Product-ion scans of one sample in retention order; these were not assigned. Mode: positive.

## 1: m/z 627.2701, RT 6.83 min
107.085|3
109.095|3
144.045|27
145.049|4
159.062|4
181.091|3
182.096|6
183.102|68
184.106|6
186.076|7
189.118|3
197.125|3
209.084|4
209.110|3
211.130|5
211.932|3
233.186|4
239.089|3
256.142|3
275.053|4
277.074|3
292.943|3
330.214|3
342.955|3
343.103|3
352.893|3
353.125|10
354.134|100
355.136|30
356.140|6
428.658|3
429.273|4
542.014|4
624.035|26
625.046|5
625.387|9

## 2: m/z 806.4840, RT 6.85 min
183.106|3
196.111|16
197.118|100
198.122|18
199.099|2
468.234|3
469.243|9
470.256|18
471.254|6
515.345|2

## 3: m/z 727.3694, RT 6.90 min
182.105|8
198.102|3
199.108|17
326.149|4
344.162|2
453.227|15
454.234|100
455.238|30
456.241|4

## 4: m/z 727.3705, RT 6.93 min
181.099|3
182.105|11
183.110|2
198.104|5
199.108|19
200.112|4
326.150|3
344.164|2
453.228|20
454.234|100
455.237|29
456.237|4

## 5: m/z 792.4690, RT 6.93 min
131.083|2
182.096|12
183.103|100
184.105|12
187.111|4
501.318|6
774.468|2

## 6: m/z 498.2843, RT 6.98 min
183.102|3
196.113|8
197.118|100
198.121|12
211.135|13
212.138|2
225.147|7

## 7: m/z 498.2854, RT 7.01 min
196.111|6
197.118|49
198.121|7
210.127|8
211.134|100
212.137|19
498.285|21

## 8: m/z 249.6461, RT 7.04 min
146.060|3
177.078|3
181.088|2
182.095|5
183.101|3
196.111|12
197.118|100
198.121|14
211.134|10
212.138|5

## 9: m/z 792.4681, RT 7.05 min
182.096|10
183.103|100
184.106|13
498.287|4
501.322|3
520.264|2
756.444|2

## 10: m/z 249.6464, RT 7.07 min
146.060|4
177.078|4
182.095|4
183.103|3
196.112|12
197.118|100
198.121|15
211.133|10
212.138|4

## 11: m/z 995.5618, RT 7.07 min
210.127|11
211.134|100
212.137|15
497.279|10
498.286|100
499.289|32
500.291|5

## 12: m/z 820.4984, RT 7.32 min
83.085|4
113.059|3
119.049|3
135.126|3
145.096|3
151.109|3
159.082|3
181.082|3
182.098|12
183.103|100
184.107|14
196.137|3
197.120|28
211.130|3
212.108|4
330.188|3
347.194|3
353.277|3
355.268|3
388.283|3
389.231|5
419.232|3
456.240|8
457.253|4
470.274|3
471.332|3
506.254|3
511.345|4
527.345|4
529.354|6
529.392|3
630.379|3
639.854|3
761.221|4
784.480|3
802.454|3

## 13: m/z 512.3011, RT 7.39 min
196.113|6
197.117|38
198.121|6
210.129|5
211.133|100
212.137|18
239.164|4
512.302|21

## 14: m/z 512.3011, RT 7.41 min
196.112|4
197.118|30
198.121|4
210.127|10
211.134|100
212.137|15
239.165|5
512.302|27

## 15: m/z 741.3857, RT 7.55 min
181.100|3
182.106|12
183.113|14
184.118|3
198.103|2
199.109|13
200.113|2
212.119|5
213.125|38
214.128|5
326.150|4
453.230|13
454.234|100
455.237|32
456.240|4
467.244|12
468.250|62
469.253|20
470.255|4

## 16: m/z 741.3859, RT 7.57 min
182.106|17
183.113|16
184.116|3
198.103|3
199.108|17
200.112|3
212.117|9
213.124|41
214.129|7
326.150|3
453.228|21
454.234|100
455.238|27
456.240|5
467.244|12
468.250|72
469.254|24
470.258|4

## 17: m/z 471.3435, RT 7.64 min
121.098|2
134.077|2
136.070|2
136.953|2
151.074|7
165.049|3
168.022|2
171.013|2
174.011|2
182.093|2
183.098|4
184.102|4
191.005|3
192.109|2
193.004|3
193.052|4
195.104|2
197.118|5
200.991|2
203.131|2
204.024|2
226.174|2
238.048|2
244.076|2
260.078|2
261.118|4
262.051|2
266.108|2
280.103|3
321.276|33
322.282|12
340.188|2
372.227|2
378.204|3
469.313|2
471.342|100

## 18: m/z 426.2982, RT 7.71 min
95.084|7
103.058|8
106.026|7
120.074|10
129.069|7
133.099|6
148.078|6
151.008|8
165.024|7
165.097|6
166.048|7
166.121|8
169.102|6
172.037|7
181.023|6
184.075|8
186.944|8
187.006|8
187.100|9
189.018|7
189.128|7
205.017|6
211.893|7
230.035|6
235.102|6
291.227|7
297.933|7
301.097|6
324.326|17
325.326|6
336.190|8
345.283|6
368.825|7
410.226|6
424.281|26
426.295|100

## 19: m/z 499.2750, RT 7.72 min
196.111|6
197.119|35
198.122|6
210.126|17
211.134|100
212.138|14
213.141|2
482.253|20
483.257|4

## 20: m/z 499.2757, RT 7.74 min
196.110|5
197.119|34
198.125|4
206.010|2
210.127|20
211.133|100
212.135|11
213.142|3
251.127|2
310.183|2
482.255|12
483.272|3

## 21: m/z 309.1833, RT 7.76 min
155.083|2
182.096|4
195.103|6
196.112|32
197.118|99
198.122|17
210.127|15
211.134|100
212.137|19
238.145|4
249.101|4
250.110|7
263.116|3
264.127|9
265.133|54
266.136|12
277.096|7
296.150|4

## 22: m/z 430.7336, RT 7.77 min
196.111|3
197.121|3
210.128|10
211.134|100
212.137|16
234.091|5
235.097|44
236.101|11
237.109|3
345.172|9
346.175|2

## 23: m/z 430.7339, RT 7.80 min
111.087|4
117.072|3
118.087|5
133.102|3
136.080|3
142.995|3
147.115|4
149.098|6
151.077|4
160.053|4
171.091|3
179.017|3
185.003|3
189.095|4
191.082|3
191.106|12
196.070|4
208.105|3
209.121|3
210.129|26
211.134|100
212.136|17
217.126|4
230.126|4
234.210|4
235.098|65
236.102|19
237.122|3
285.810|3
294.164|4
295.124|3
299.146|3
335.241|3
345.171|10
346.172|8
387.138|4

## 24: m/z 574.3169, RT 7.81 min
196.110|4
197.118|16
210.128|13
211.134|100
212.137|17

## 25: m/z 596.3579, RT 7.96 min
196.110|3
197.119|35
198.120|3
210.129|9
211.134|100
212.137|16
337.204|3
596.358|36

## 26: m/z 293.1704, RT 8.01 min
97.109|4
121.025|4
133.970|6
153.943|4
154.079|4
155.081|3
161.872|3
167.098|3
169.092|4
170.138|5
178.074|4
182.094|5
185.122|3
195.104|6
196.112|52
197.119|100
198.123|17
205.083|4
210.125|7
211.133|23
212.135|15
212.873|4
217.860|4
228.929|4
229.080|3
231.885|3
235.116|5
236.861|3
247.964|4
249.119|4
261.066|3
263.118|8
264.126|21
265.116|4
277.097|3
278.191|5

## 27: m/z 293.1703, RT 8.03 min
83.085|2
90.977|2
98.982|2
110.911|2
121.087|4
149.101|2
182.096|5
192.909|2
196.112|51
197.119|100
198.120|20
205.084|4
210.127|13
210.869|2
211.133|25
219.871|2
224.133|2
235.102|4
262.106|2
263.123|10
264.123|17
265.130|7
275.118|3
276.125|3

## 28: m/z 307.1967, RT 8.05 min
195.103|5
196.112|37
197.118|100
198.121|12
200.861|2
210.129|13
211.134|51
212.136|12
249.104|2
250.114|3
263.116|5
264.126|15
265.130|19

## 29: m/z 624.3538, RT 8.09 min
210.127|5
211.134|63
212.137|8
331.954|2
393.969|3
415.972|2
455.987|3
475.995|3
477.991|4
540.006|14
541.010|2
558.016|4
622.029|100

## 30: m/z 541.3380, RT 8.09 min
196.109|2
197.118|33
198.125|6
210.128|13
211.134|100
212.137|16
469.246|2
483.265|6
484.270|26
485.274|7
486.273|3
541.343|19

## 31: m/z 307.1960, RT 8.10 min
81.065|3
83.086|4
95.087|3
110.103|4
119.090|3
130.061|4
133.103|5
135.068|3
141.988|3
156.090|3
158.087|3
162.057|5
170.100|4
171.102|4
183.093|3
184.861|4
190.099|3
196.111|22
196.181|3
197.118|100
198.122|11
199.128|3
210.124|4
211.132|27
211.207|3
212.144|10
218.875|6
220.869|3
233.205|3
239.128|3
243.214|3
249.106|3
254.144|4
255.142|3
288.195|3
289.260|4

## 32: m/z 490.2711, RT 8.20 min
197.119|6
210.128|9
211.133|100
212.138|14
213.144|2
274.146|2
326.176|3
327.181|2
346.690|3
353.205|3
353.700|18
354.202|5
355.197|3
363.170|3
412.181|4
436.249|3
437.258|2

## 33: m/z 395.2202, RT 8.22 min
116.982|10
131.001|14
134.994|10
145.014|17
148.964|16
149.009|11
150.957|10
151.004|10
153.021|15
156.978|18
157.016|19
158.997|21
161.012|16
163.024|11
167.037|18
170.994|23
172.990|13
173.007|15
174.990|100
176.985|18
177.006|24
178.999|13
181.054|19
184.988|13
185.011|25
187.027|12
189.006|65
191.001|24
195.068|12
199.026|14
203.020|24
217.038|15
313.167|16
347.190|10
349.187|13
367.198|17

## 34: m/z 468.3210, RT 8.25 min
123.014|1
145.063|1
151.075|5
151.111|1
152.080|2
158.996|1
165.086|1
172.050|9
173.055|3
183.104|2
184.105|1
187.036|5
190.063|2
191.108|3
196.108|1
198.130|2
209.087|1
209.890|2
213.090|5
245.107|1
246.889|2
254.117|1
254.922|1
273.952|1
282.926|1
288.888|1
290.952|2
318.255|1
319.262|27
320.263|7
325.216|1
380.042|1
381.010|1
413.345|1
462.272|1
468.320|100

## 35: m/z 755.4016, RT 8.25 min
181.097|3
182.104|14
183.113|29
184.117|5
191.092|4
212.117|16
213.124|68
214.127|8
325.141|3
326.150|4
358.183|3
466.239|3
467.244|23
468.250|100
469.255|36
470.255|6

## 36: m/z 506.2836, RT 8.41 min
195.100|2
196.113|7
197.117|45
198.121|7
209.118|2
210.127|16
211.134|100
212.138|14
496.272|14
497.270|3
498.273|3

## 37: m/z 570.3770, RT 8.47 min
80.946|4
134.062|5
187.114|4
189.013|4
192.096|4
195.139|4
197.119|50
198.118|20
210.111|5
210.125|7
211.133|100
212.138|27
233.113|4
249.181|4
263.187|4
278.222|4
279.228|4
291.112|5
298.051|4
301.228|4
302.896|4
319.060|4
332.058|4
343.971|4
352.701|5
363.701|4
365.213|4
433.271|4
477.985|4
482.723|4
509.292|6
539.357|4
570.383|34

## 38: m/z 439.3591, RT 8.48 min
146.062|2
159.115|2
176.080|3
184.887|3
196.106|2
209.111|2
210.126|3
211.134|100
212.138|18
213.140|2
234.091|5
235.098|27
236.106|9
237.113|5
238.118|4
264.155|2
277.114|3
317.176|3
335.188|3
345.171|5
346.175|3

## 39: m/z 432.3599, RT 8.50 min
122.071|3
123.082|2
150.067|13
151.076|100
152.080|19
164.081|4
165.092|3
176.082|3
177.089|3
189.088|3
191.106|25
192.113|5
203.112|2
205.121|7
231.133|3
414.350|46
415.353|13

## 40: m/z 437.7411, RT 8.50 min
207.104|4
210.127|9
211.134|100
212.137|16
234.092|2
235.097|51
236.101|8
237.113|3
317.176|2
345.172|3
380.149|4

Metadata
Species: Mus musculus
Mass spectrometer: impact
Study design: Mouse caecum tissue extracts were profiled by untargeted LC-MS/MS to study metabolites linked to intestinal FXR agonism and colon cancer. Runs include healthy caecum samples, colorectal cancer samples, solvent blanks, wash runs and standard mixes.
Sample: method: C18 RP-UHPLC, Bruker Maxis Impact, positive ESI; extract: methanol-water (1:1); material: caecum tissue; health: healthy
Project: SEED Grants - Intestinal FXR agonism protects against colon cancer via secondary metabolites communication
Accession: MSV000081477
